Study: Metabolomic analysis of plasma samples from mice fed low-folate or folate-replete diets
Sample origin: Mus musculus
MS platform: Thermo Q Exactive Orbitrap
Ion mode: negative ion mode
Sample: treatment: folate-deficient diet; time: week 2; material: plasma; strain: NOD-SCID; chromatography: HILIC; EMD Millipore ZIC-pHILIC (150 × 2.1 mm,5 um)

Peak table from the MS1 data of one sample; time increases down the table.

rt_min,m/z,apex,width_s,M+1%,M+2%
10.87,376.836,7.3e4,11,-,-
10.87,378.888,7.3e4,20,-,-
10.87,178.941,6.0e4,13,-,-
10.87,265.148,6.0e4,15,-,-
10.87,336.877,5.7e4,19,-,-
10.87,406.035,4.1e4,27,-,-
10.87,432.857,3.8e4,9,-,-
10.87,554.826,3.6e4,25,-,-
10.89,512.824,4.6e5,11,-,-
10.89,158.926,4.1e5,12,-,-
10.89,412.883,3.6e5,17,-,-
10.89,474.813,2.1e5,13,10,-
10.89,434.865,1.9e5,21,-,-
10.89,412.870,1.3e5,19,-,-
10.89,196.951,8.8e4,13,-,-
10.89,256.910,7.3e4,30,-,-
10.89,232.903,6.6e4,28,-,-
10.89,632.784,6.0e4,12,-,-
10.89,610.803,5.3e4,8,-,-
10.89,178.885,5.2e4,15,-,-
10.89,398.887,4.3e4,8,-,-
10.89,525.994,4.3e4,33,-,-
10.89,316.869,4.1e4,13,-,-
10.89,630.820,4.0e4,12,-,-
10.89,572.792,3.9e4,11,-,-
10.91,308.058,2.3e5,50,-,-
10.91,454.839,1.8e5,21,-,-
10.91,436.829,1.8e5,15,-,-
10.91,197.013,1.2e5,21,-,-
10.91,163.025,1.2e5,21,-,-
10.91,532.844,1.2e5,15,-,-
10.91,255.913,1.0e5,30,-,-
10.91,221.061,1.0e5,12,-,-
10.91,458.854,7.3e4,15,-,-
10.91,360.877,7.1e4,18,-,-
10.91,390.901,5.2e4,9,-,-
10.91,256.918,4.9e4,30,-,-
10.91,510.860,4.9e4,14,-,-
10.91,654.766,4.7e4,18,-,-
10.91,652.759,4.1e4,11,-,-
10.91,167.002,3.6e4,9,-,-
10.93,179.057,3.3e5,11,-,-
10.93,98.974,8.1e4,17,-,-
10.93,96.973,7.4e4,21,-,-
10.93,556.788,6.3e4,12,-,-
10.93,438.854,5.3e4,22,-,-
10.93,504.012,4.5e4,19,-,-
10.93,357.000,4.1e4,15,-,-
10.93,352.891,3.7e4,22,-,-
10.93,574.799,3.6e4,27,-,-
10.95,198.918,3.7e5,34,-,-
10.95,80.965,3.5e5,122,-,-
10.95,96.966,7.8e4,18,-,-
10.95,280.910,7.6e4,35,-,-
10.95,237.903,7.4e4,28,-,-
10.95,467.092,7.2e4,9,-,-
10.95,496.795,5.6e4,20,-,-
10.95,395.847,4.5e4,20,-,-
10.97,71.014,1.2e5,6,-,-
10.97,518.820,6.1e4,18,-,-
10.97,237.981,5.5e4,11,-,-
10.97,434.852,4.7e4,33,-,-
10.97,576.762,3.8e4,15,-,-
10.99,156.937,7.4e4,39,-,-
10.99,133.008,5.7e4,14,-,-
10.99,216.917,4.5e4,33,-,-
10.99,540.802,3.8e4,28,-,-
10.99,177.004,3.7e4,18,-,-
11.01,105.019,2.0e5,41,-,-
11.01,238.977,2.0e5,11,-,-
11.01,275.022,1.7e5,7,-,-
11.01,254.937,1.6e5,13,-,-
11.01,272.948,1.3e5,13,-,-
11.01,386.970,6.2e4,9,-,-
11.01,308.993,4.5e4,6,-,-
11.01,230.913,4.1e4,12,-,-
11.03,71.014,1.8e5,7,-,-
11.03,315.958,6.8e4,13,-,-
11.03,189.005,6.6e4,9,-,-
11.03,274.026,6.0e4,6,-,-
11.03,230.992,5.8e4,9,-,-
11.03,340.877,4.2e4,40,-,-
11.03,314.895,3.9e4,18,-,-
11.05,356.862,2.1e5,32,-,-
11.05,476.822,7.7e4,28,-,-
11.05,252.974,5.6e4,9,-,-
11.05,72.993,5.0e4,9,-,-
11.07,336.888,2.2e5,37,-,-
11.07,316.955,2.2e5,14,-,-
11.07,416.829,5.1e4,20,-,-
11.09,118.952,1.3e5,66,-,-
11.09,394.932,6.6e4,14,-,-
11.09,216.136,3.9e4,15,-,-
11.09,436.866,3.7e4,32,-,-
11.11,236.988,3.6e5,19,-,-
11.11,314.966,3.4e5,17,10,-
11.11,276.896,1.4e5,38,-,-
11.11,392.943,1.0e5,15,-,-
11.11,396.855,8.0e4,31,-,-
11.11,332.891,4.9e4,33,-,-
11.11,200.987,4.2e4,20,-,-
11.13,235.992,1.0e5,18,-,-
11.13,313.970,8.8e4,18,-,-
11.13,136.962,6.2e4,59,-,-
11.15,358.888,1.0e5,34,-,-
11.15,456.847,7.2e4,30,-,-
11.15,316.877,6.1e4,33,-,-
11.17,424.050,1.5e5,17,13,-
11.17,392.858,1.2e5,31,-,-
11.17,315.880,8.8e4,33,-,-
11.17,380.870,6.7e4,26,-,-
11.17,294.906,5.9e4,47,-,-
11.17,298.886,4.4e4,15,-,-
11.17,352.862,3.9e4,38,-,-
11.17,375.847,3.7e4,32,-,-
11.18,421.067,1.9e5,17,14,-
11.18,260.910,1.0e5,64,-,-
11.18,187.109,6.8e4,12,-,-
11.18,200.944,6.7e4,47,-,-
11.18,434.814,5.2e4,19,-,-
11.20,307.152,2.7e5,11,16,-
11.20,258.992,1.7e5,14,16,-
11.20,253.924,1.0e5,33,-,-
11.20,220.900,7.5e4,33,-,-
11.20,335.158,7.4e4,11,-,-
11.20,318.877,4.5e4,41,-,-
11.20,295.881,3.6e4,33,-,-
11.22,372.859,1.4e5,26,-,-
11.22,235.914,1.4e5,32,-,-
11.22,236.911,1.1e5,32,-,-
11.22,175.947,9.9e4,40,-,-
11.22,405.129,6.4e4,11,-,-
11.22,230.997,6.4e4,13,-,-
11.22,176.944,6.1e4,47,-,-
11.22,293.136,5.6e4,11,-,-
11.22,486.857,5.3e4,9,-,-
11.22,286.014,4.8e4,74,-,-
11.22,416.866,4.2e4,30,-,-
11.24,294.881,2.2e5,31,-,-
11.24,390.869,2.1e5,27,25,-
11.24,338.888,1.4e5,38,-,-
11.24,313.891,1.4e5,28,-,-
11.24,261.008,1.3e5,15,-,-
11.24,278.921,4.6e4,40,-,-
11.24,219.172,4.2e4,67,-,-
11.24,187.062,4.2e4,74,-,-
11.24,450.838,4.1e4,32,-,-
11.26,330.902,3.4e5,32,16,-
11.26,428.017,4.8e4,32,-,-
11.26,298.878,4.5e4,39,-,-
11.28,408.880,1.0e5,32,-,-
11.28,439.097,8.5e4,11,-,-
11.28,158.944,8.2e4,71,-,-
11.28,217.036,7.0e4,11,-,-
11.28,136.950,6.9e4,72,-,-
11.28,346.949,3.7e4,11,-,-
11.30,75.009,1.4e5,21,-,-
11.30,203.104,1.2e5,11,-,-
11.30,254.921,7.2e4,31,-,-
11.30,390.955,6.0e4,15,-,-
11.30,260.893,5.8e4,31,-,-
11.30,232.131,5.6e4,15,-,-
11.30,184.962,4.0e4,117,-,-
11.30,544.921,3.7e4,13,-,-
11.32,328.938,1.2e5,11,-,-
11.32,289.116,7.4e4,11,-,-
11.32,261.026,4.2e4,12,-,-
11.34,309.993,4.1e4,17,-,-
11.36,388.967,3.0e5,15,14,-
11.36,152.987,2.1e5,12,-,-
11.36,310.989,1.6e5,14,-,-
11.36,239.004,9.3e4,15,-,-
11.36,387.970,7.8e4,15,-,-
11.36,214.940,6.2e4,24,-,-
11.36,229.047,5.9e4,24,-,-
11.36,317.100,5.6e4,12,-,-
11.36,157.012,4.6e4,13,-,-
11.36,332.900,3.7e4,32,-,-
11.38,152.927,6.5e4,79,-,-
11.38,356.100,4.2e4,8,-,-
11.40,91.022,4.0e5,44,-,-
11.40,466.944,1.3e5,14,22,-
11.40,403.148,1.2e5,11,-,-
11.40,228.997,9.2e4,13,-,-
11.40,238.911,6.0e4,38,-,-
11.40,140.072,5.5e4,69,-,-
11.40,444.083,5.4e4,13,-,-
11.40,316.982,5.0e4,18,-,-
11.42,182.997,1.3e5,13,-,-
11.42,189.052,8.8e4,14,-,-
11.42,104.035,5.7e4,11,-,-
11.42,289.105,5.5e4,11,-,-
11.44,314.888,7.5e4,34,-,-
11.44,176.020,7.3e4,11,-,-
11.44,256.896,5.7e4,61,-,-
11.44,274.907,3.8e4,56,-,-
11.46,201.136,1.0e5,18,-,-
11.46,348.913,6.5e4,31,-,-
11.46,241.980,6.2e4,13,-,-
11.46,271.991,5.8e4,12,-,-
11.46,219.136,5.7e4,14,-,-
11.46,192.920,4.2e4,73,-,-
11.48,356.899,5.9e4,34,-,-
11.48,426.891,4.6e4,30,-,-
11.50,225.008,7.8e4,13,-,-
11.50,158.952,7.4e4,37,-,-
11.52,259.023,3.7e5,11,8,-
11.52,306.077,1.0e5,23,-,-
11.54,194.906,1.2e5,71,-,-
11.54,236.930,1.1e5,33,-,-
11.54,523.058,1.0e5,11,-,-
11.54,469.046,8.6e4,13,-,-
11.54,132.030,8.1e4,12,-,-
11.54,545.041,7.3e4,11,-,-
11.54,175.036,6.3e4,9,-,-
11.56,428.085,4.6e5,12,39,9
11.56,447.064,2.8e5,12,18,10
11.56,432.092,1.1e5,10,-,-
11.58,303.084,2.6e5,11,12,-
11.58,285.073,1.1e5,11,-,-
11.58,246.062,1.0e5,12,-,-
11.58,304.061,6.6e4,12,-,-
11.58,554.139,6.0e4,12,-,-
11.58,203.057,5.5e4,23,-,-
11.58,272.089,4.2e4,11,-,-
11.60,208.935,1.4e5,54,-,-
11.60,90.019,1.4e5,21,-,-
11.60,226.942,5.9e4,12,-,-
11.60,329.125,3.8e4,71,-,-
11.60,242.115,3.6e4,13,-,-
11.62,184.986,1.9e5,20,-,-
11.62,367.029,4.2e4,12,-,-
11.62,567.025,4.0e4,12,-,-
11.62,167.108,3.6e4,98,-,-
11.64,275.089,3.9e5,10,12,-
11.64,390.042,8.0e4,11,-,-
11.64,213.986,4.8e4,10,-,-
11.64,861.556,4.1e4,73,-,-
11.66,324.130,6.7e4,8,-,-
11.66,210.932,6.5e4,49,-,-
11.66,236.106,5.0e4,51,-,-
11.66,400.125,3.9e4,10,-,-
11.68,302.148,4.5e5,11,11,-
11.68,296.123,1.1e5,11,-,-
11.68,339.033,3.8e4,11,-,-
11.70,372.119,7.4e4,10,-,-
11.70,125.025,5.0e4,37,-,-
11.70,394.101,4.0e4,12,-,-
11.70,256.131,3.7e4,11,-,-
11.74,351.058,3.7e5,11,16,-
11.74,221.155,4.0e4,56,-,-
11.74,261.073,3.8e4,8,-,-
11.76,118.999,8.9e4,12,-,-
11.76,271.058,4.6e4,12,-,-
11.76,217.072,3.6e4,63,-,-
11.78,289.068,7.0e4,11,-,-
11.80,237.125,3.3e5,69,13,-
11.80,260.126,2.0e5,10,-,-
11.80,251.987,1.7e5,13,-,-
11.80,170.992,4.9e4,11,-,-
11.80,268.969,3.7e4,12,-,-
11.82,298.914,7.3e4,42,-,-
11.82,286.913,6.1e4,55,-,-
11.82,403.184,4.7e4,8,-,-
11.84,330.961,3.2e5,12,11,7
11.84,146.046,1.3e5,11,-,-
11.84,408.939,9.9e4,12,-,-
11.84,329.965,7.7e4,12,-,-
11.84,224.916,6.5e4,63,-,-
11.84,236.922,4.1e4,37,-,-
11.84,438.848,3.6e4,51,-,-
11.86,190.036,3.7e4,11,-,-
11.90,151.040,1.8e5,25,-,-
11.90,310.903,8.3e4,49,24,-
11.90,163.074,4.4e4,62,-,-
11.92,122.968,7.0e4,56,-,-
11.92,222.916,4.3e4,31,-,-
11.94,292.892,1.4e5,48,-,-
11.94,233.925,5.2e4,48,-,-
11.94,360.870,5.0e4,45,-,-
11.94,482.940,3.6e4,12,-,-
11.96,135.030,4.6e5,14,-,-
11.96,174.955,9.1e4,49,-,-
11.96,156.944,8.2e4,41,-,-
11.96,79.957,5.7e4,14,-,-
11.98,91.022,4.4e5,25,-,-
11.98,173.958,1.4e5,43,-,-
11.98,136.008,1.2e5,13,-,-
11.98,221.952,8.1e4,12,-,-
11.98,155.947,7.3e4,39,-,-
11.98,94.983,6.0e4,6,-,-
11.98,228.932,5.3e4,29,-,-
11.98,188.940,5.0e4,30,-,-
11.98,206.047,5.0e4,43,-,-
11.98,187.025,4.8e4,11,-,-
11.98,221.183,4.8e4,18,-,-
11.98,205.973,4.0e4,14,-,-
11.98,358.881,3.7e4,29,-,-
12.00,205.036,3.8e5,12,7,-
12.00,168.982,1.3e5,10,-,-
12.00,162.961,8.3e4,31,-,-
12.00,200.969,8.2e4,13,-,-
12.00,848.605,6.6e4,211,-,-
12.00,112.937,6.3e4,12,-,-
12.00,145.099,4.4e4,17,-,-
12.02,236.024,7.4e4,11,-,-
12.02,257.925,5.9e4,38,-,-
12.02,857.525,3.9e4,67,68,-
12.02,259.921,3.7e4,22,-,-
12.04,639.138,1.5e5,13,24,-
12.04,209.031,7.4e4,18,-,-
12.04,661.120,4.9e4,11,-,-
12.04,166.976,3.7e4,10,-,-
12.06,313.005,1.4e5,19,-,-
12.06,616.154,3.9e4,12,-,-
12.08,232.925,2.7e5,52,-,-
12.08,308.073,2.1e5,12,22,-
12.08,633.131,9.8e4,11,32,-
12.08,614.152,7.2e4,10,-,-
12.08,328.926,5.2e4,26,-,-
12.08,220.937,4.5e4,36,-,-
12.08,370.870,4.4e4,10,-,-
12.08,180.959,3.9e4,36,-,-
12.10,258.921,1.8e5,60,-,-
12.10,305.070,1.5e5,11,29,-
12.10,390.982,6.7e4,18,-,-
12.10,406.903,6.0e4,26,-,-
12.10,655.112,5.3e4,11,-,-
12.10,335.903,4.4e4,31,-,-
12.10,211.098,4.0e4,77,-,-
12.14,194.940,7.7e4,36,-,-
12.14,282.008,4.8e4,20,-,-
12.16,209.976,9.6e4,10,-,-
12.16,276.932,7.3e4,51,-,-
12.16,418.909,5.7e4,7,-,-
12.16,280.904,4.7e4,35,-,-
12.18,210.973,3.5e5,10,-,-
12.18,366.928,2.2e5,10,19,9
12.18,340.932,2.1e5,10,16,-
12.18,287.954,2.0e5,10,-,-
12.18,270.940,1.5e5,10,-,-
12.18,262.954,1.4e5,8,-,-
12.18,289.950,1.0e5,8,19,-
12.18,554.126,7.2e4,12,-,-
12.18,269.943,4.6e4,10,-,-
12.18,140.979,4.2e4,41,-,-
12.18,396.866,4.2e4,26,-,-
12.18,138.988,4.1e4,12,-,-
12.18,234.922,3.6e4,35,-,-
12.20,336.899,1.5e5,58,-,-
12.20,348.917,7.6e4,10,-,-
12.20,290.947,5.7e4,10,-,-
12.20,365.932,5.7e4,8,-,-
12.20,444.905,5.6e4,7,-,-
12.20,189.041,5.0e4,20,-,-
12.20,197.958,4.8e4,37,-,-
12.22,139.007,1.9e5,7,-,-
12.22,198.955,1.8e5,69,-,-
12.22,247.058,5.0e4,6,-,-
12.22,229.047,4.1e4,5,-,-
12.22,373.040,4.0e4,6,-,-
12.22,217.036,4.0e4,7,-,-
12.24,348.904,3.5e5,5,-,-
12.24,270.926,2.6e5,6,-,-
12.24,238.901,6.8e4,5,-,-
12.24,236.912,5.0e4,5,-,-
12.24,228.922,4.1e4,5,-,-
12.24,224.907,4.0e4,5,-,-
12.24,229.003,4.0e4,7,-,-
12.24,200.987,3.8e4,12,-,-
12.26,330.893,2.2e5,6,13,-
12.26,218.945,1.9e5,6,-,-
12.26,253.915,1.6e5,8,-,-
12.26,254.912,1.4e5,8,-,-
12.26,158.935,1.3e5,7,-,-
12.26,216.919,1.2e5,6,-,-
12.26,260.874,7.4e4,5,-,-
12.26,374.900,5.7e4,6,-,-
12.26,356.889,5.6e4,5,-,-
12.28,238.892,1.5e5,6,-,-
12.28,175.937,1.2e5,12,-,-
12.28,136.863,1.0e5,15,-,-
12.28,134.916,7.5e4,20,-,-
12.28,152.918,7.4e4,20,-,-
12.28,278.912,6.6e4,11,-,-
12.28,358.841,6.6e4,5,-,-
12.28,79.957,6.1e4,7,-,-
12.28,156.927,5.7e4,14,-,-
12.28,232.875,5.7e4,16,-,-
12.30,91.022,4.6e5,37,-,-
12.30,96.957,1.8e5,4,-,-
12.30,547.947,4.7e4,11,-,-
12.32,218.906,3.1e5,14,-,-
12.32,456.809,2.6e5,13,-,-
12.32,427.998,6.6e4,13,-,-
12.32,374.854,4.7e4,18,-,-
12.32,196.886,4.1e4,9,-,-
12.33,176.917,4.2e5,9,-,-
12.33,97.960,2.9e5,11,-,-
12.33,308.049,1.9e5,16,-,-
